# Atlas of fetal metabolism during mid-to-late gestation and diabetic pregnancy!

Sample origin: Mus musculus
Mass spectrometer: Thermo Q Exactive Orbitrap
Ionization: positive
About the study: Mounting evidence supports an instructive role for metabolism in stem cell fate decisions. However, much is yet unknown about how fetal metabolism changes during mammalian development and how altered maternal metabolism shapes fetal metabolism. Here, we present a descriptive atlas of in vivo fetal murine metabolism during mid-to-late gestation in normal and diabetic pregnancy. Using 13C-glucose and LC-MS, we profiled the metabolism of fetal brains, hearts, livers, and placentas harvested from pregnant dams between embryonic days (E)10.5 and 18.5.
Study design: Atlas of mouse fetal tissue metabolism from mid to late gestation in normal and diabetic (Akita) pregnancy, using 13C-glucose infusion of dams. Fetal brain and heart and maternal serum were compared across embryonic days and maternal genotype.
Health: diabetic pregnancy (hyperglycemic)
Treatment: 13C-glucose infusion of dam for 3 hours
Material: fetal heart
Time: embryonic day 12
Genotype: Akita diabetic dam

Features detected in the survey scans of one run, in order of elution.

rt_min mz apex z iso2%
0.23 421.198 5.4e3 - -
0.35 222.112 4.3e3 - -
0.40 212.114 1.8e4 - -
0.40 331.172 4.2e3 - -
0.51 128.070 5.0e3 - -
0.51 278.083 4.9e3 - -
0.57 212.178 3.8e4 - -
0.57 232.190 5.0e3 - -
0.57 97.991 4.7e3 - -
0.57 312.143 4.6e3 - -
0.57 180.113 4.5e3 - -
0.63 171.172 7.3e3 - -
0.68 171.120 7.4e3 - -
0.68 171.053 5.6e3 - -
0.68 240.135 5.2e3 - -
0.68 213.131 4.9e3 - -
0.68 211.096 3.9e3 - -
0.74 216.195 4.3e3 - -
0.80 212.069 1.1e4 - -
0.80 219.195 4.2e3 - -
0.86 212.011 4.1e4 - -
0.86 194.153 5.5e3 - -
0.86 171.103 5.5e3 - -
0.86 213.063 5.2e3 - -
0.86 402.014 5.1e3 - -
0.86 254.149 5.1e3 - -
0.86 190.116 4.9e3 - -
0.86 117.139 4.5e3 - -
0.86 209.153 4.3e3 - -
0.91 164.136 6.1e3 - -
0.91 421.320 4.5e3 - -
0.91 425.177 4.4e3 - -
0.91 312.024 4.3e3 - -
0.91 138.055 4.0e3 - -
0.97 212.126 6.7e4 - -
0.97 212.136 2.1e4 - -
0.97 227.163 5.2e3 - -
0.97 406.202 3.9e3 - -
0.97 341.035 3.8e3 - -
1.08 212.105 5.4e4 - -
1.08 212.176 4.4e4 - -
1.08 173.128 5.1e3 - -
1.08 166.049 4.9e3 - -
1.08 331.172 4.8e3 - -
1.08 315.149 4.6e3 - -
1.14 212.059 7.4e4 - -
1.14 212.075 1.0e4 - -
1.14 104.074 4.9e3 - -
1.19 212.120 1.1e4 - -
1.19 350.611 5.5e3 - -
1.19 245.210 4.4e3 - -
1.46 71.037 1.6e5 - -
1.50 87.063 2.0e5 - -
1.59 149.132 1.9e5 - -
1.59 350.325 1.9e5 - -
1.68 256.218 2.0e5 - -
1.73 161.132 2.0e5 - -
1.78 197.117 2.0e5 - -
1.82 278.159 2.0e5 - -
1.87 223.153 1.9e5 - -
1.92 117.091 2.0e5 - -
1.92 139.075 1.3e5 - -
1.96 185.117 1.9e5 - -
2.01 229.154 2.0e5 - -
2.01 260.207 1.8e5 - -
2.01 214.143 1.7e5 - -
2.01 125.096 1.3e5 - -
2.01 166.122 1.2e5 - -
2.06 311.305 1.4e5 - -
2.10 246.229 7.9e4 - -
2.16 216.123 1.0e5 - -
2.16 382.300 9.1e4 - -
2.16 86.060 7.1e4 - -
2.16 248.149 6.1e4 - -
2.21 162.112 1.8e5 - -
2.21 192.068 1.5e5 - -
2.21 325.320 1.1e5 - -
2.21 125.071 8.2e4 - -
2.21 136.021 7.5e4 - -
2.25 210.109 1.3e5 - -
2.25 100.076 1.2e5 - -
2.25 245.135 9.5e4 - -
2.25 246.133 9.0e4 - -
2.25 101.071 6.3e4 - -
2.25 166.086 5.5e4 - -
2.31 272.294 1.7e5 - -
2.31 172.096 1.4e5 - -
2.31 380.086 7.5e4 - -
2.31 198.021 6.6e4 - -
2.31 200.128 6.2e4 - -
2.36 218.175 1.8e5 - -
2.36 318.190 4.2e4 - -
2.41 132.102 8.3e4 - -
2.41 146.072 6.5e4 - -
2.41 212.104 5.3e4 - -
2.41 189.113 3.7e4 - -
2.47 161.092 5.6e4 - -
2.47 291.191 4.9e4 - -
2.47 245.099 4.8e4 - -
2.47 214.107 3.9e4 - -
2.47 273.297 3.5e4 - -
2.47 206.084 3.1e4 - -
2.52 223.117 1.2e5 - -
2.52 282.157 1.0e5 - -
2.52 159.112 8.9e4 - -
2.52 207.123 5.6e4 - -
2.52 404.326 5.6e4 - -
2.52 141.077 4.5e4 - -
2.57 146.980 1.1e5 - -
2.57 240.143 1.0e5 - -
2.57 138.055 9.8e4 - -
2.57 219.174 5.2e4 - -
2.57 123.070 3.8e4 - -
2.57 197.057 2.7e4 - -
2.57 123.060 2.6e4 - -
2.63 97.040 1.0e5 - -
2.63 282.243 6.2e4 - -
2.63 170.092 5.1e4 - -
2.63 127.056 2.8e4 - -
2.68 282.231 1.3e5 - -
2.68 176.128 9.8e4 - -
2.68 148.096 9.1e4 - -
2.68 332.330 5.3e4 - -
2.68 155.081 3.9e4 - -
2.68 173.081 3.5e4 - -
2.68 142.061 3.1e4 - -
2.68 235.117 2.7e4 - -
2.68 198.112 2.7e4 - -
2.73 250.093 1.7e5 - -
2.73 262.023 1.1e5 - -
2.73 210.079 9.4e4 - -
2.73 282.299 6.3e4 - -
2.73 112.076 6.1e4 - -
2.73 146.027 4.5e4 - -
2.73 259.128 2.7e4 - -
2.73 284.330 2.7e4 - -
2.78 304.299 1.1e5 1 -
2.78 139.050 1.1e5 - -
2.78 188.091 8.3e4 - -
2.78 189.123 6.2e4 - -
2.78 282.404 6.2e4 - -
2.78 252.108 5.6e4 - -
2.78 282.315 5.0e4 - -
2.78 219.133 3.6e4 - -
2.78 199.169 2.7e4 - -
2.78 186.123 2.2e4 - -
2.84 124.039 1.7e5 - -
2.84 269.160 2.1e4 - -
2.89 219.018 4.2e4 - -
2.89 128.953 2.5e4 - -
2.89 328.247 1.9e4 - -
2.94 240.101 1.1e5 1 -
2.94 211.144 3.0e4 - -
2.94 186.076 2.4e4 - -
2.94 245.058 2.2e4 - -
2.94 260.160 2.1e4 - -
2.94 232.165 2.0e4 - -
2.94 150.055 1.7e4 - -
2.99 140.034 2.0e5 - -
2.99 176.091 9.6e4 - -
2.99 168.065 9.1e4 - -
2.99 118.123 7.1e4 - -
2.99 286.102 3.4e4 - -
2.99 203.102 3.1e4 - -
2.99 163.050 2.9e4 - -
2.99 236.091 2.5e4 - -
2.99 113.060 2.3e4 - -
2.99 206.066 2.2e4 - -
3.05 170.081 1.5e5 - -
3.05 168.102 1.2e5 - -
3.05 148.133 9.8e4 - -
3.05 212.060 9.2e4 - -
3.05 158.081 7.5e4 - -
3.05 212.011 4.7e4 - -
3.05 256.058 4.6e4 - -
3.05 151.061 2.6e4 - -
3.05 206.081 2.4e4 - -
3.10 101.060 6.0e4 - -
3.10 462.150 2.7e4 - -
3.10 230.084 2.5e4 - -
3.10 220.160 1.9e4 - -
3.10 130.050 1.9e4 - -
3.10 312.129 1.8e4 - -
3.10 217.081 1.8e4 - -
3.10 209.080 1.8e4 - -
3.10 202.098 1.8e4 - -
3.10 215.102 1.7e4 - -
3.10 145.097 1.7e4 - -
3.10 208.118 1.5e4 - -
3.10 166.975 1.4e4 - -
3.15 212.084 8.5e4 - -
3.15 309.325 6.4e4 1 -
3.15 283.103 4.2e4 - -
3.15 180.101 3.5e4 - -
3.15 165.086 3.3e4 - -
3.15 194.102 1.9e4 - -
3.15 254.101 1.5e4 - -
3.21 238.093 6.0e4 - -
3.21 465.208 1.7e4 - -
3.21 203.091 1.6e4 - -
